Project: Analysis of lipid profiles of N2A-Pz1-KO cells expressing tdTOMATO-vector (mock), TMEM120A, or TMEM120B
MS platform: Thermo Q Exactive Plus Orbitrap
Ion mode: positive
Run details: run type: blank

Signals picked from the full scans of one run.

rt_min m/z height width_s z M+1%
12.07 445.4148 1.6e4 15 - -
12.08 379.3540 5.1e4 11 1 23
12.08 427.2813 3.5e4 18 - -
12.10 526.4100 2.0e4 8 - -
12.10 370.2947 1.5e4 19 - -
12.10 375.3228 2.6e4 16 - -
12.10 500.3212 1.6e4 7 - -
12.12 426.4299 3.7e4 12 - -
12.12 562.4073 3.4e4 11 1 40
12.12 357.3835 1.8e4 9 - -
12.12 469.4027 1.7e4 39 - -
12.12 684.3951 1.5e4 9 - -
12.12 423.3440 1.4e4 9 - -
12.12 340.2322 1.4e4 5 - -
12.13 386.2717 4.9e4 12 - -
12.13 456.4404 1.5e4 8 - -
12.13 422.3624 1.5e4 7 - -
12.14 376.3180 2.8e4 12 - -
12.14 446.2491 1.7e4 23 - -
12.14 391.2269 1.6e4 5 - -
12.14 429.3722 1.6e4 8 - -
12.15 406.3025 4.1e4 15 - -
12.15 398.4179 3.7e4 11 - -
12.15 314.3412 2.0e4 19 - -
12.15 365.2359 1.6e4 19 - -
12.15 335.1645 1.6e4 11 - -
12.15 391.3175 1.4e4 12 - -
12.15 579.9262 1.4e4 17 - -
12.16 619.9785 2.2e4 60 - -
12.16 303.3040 2.0e4 11 - -
12.16 874.6519 1.8e4 9 - -
12.16 413.4174 1.7e4 6 - -
12.17 464.4304 3.1e4 16 - -
12.17 363.2297 2.9e4 15 - -
12.17 445.3006 2.7e4 9 - -
12.17 380.2917 2.2e4 32 - -
12.17 365.1047 1.8e4 7 - -
12.17 490.2640 1.7e4 7 - -
12.17 403.3969 1.4e4 7 - -
12.17 322.3178 4.1e4 13 - -
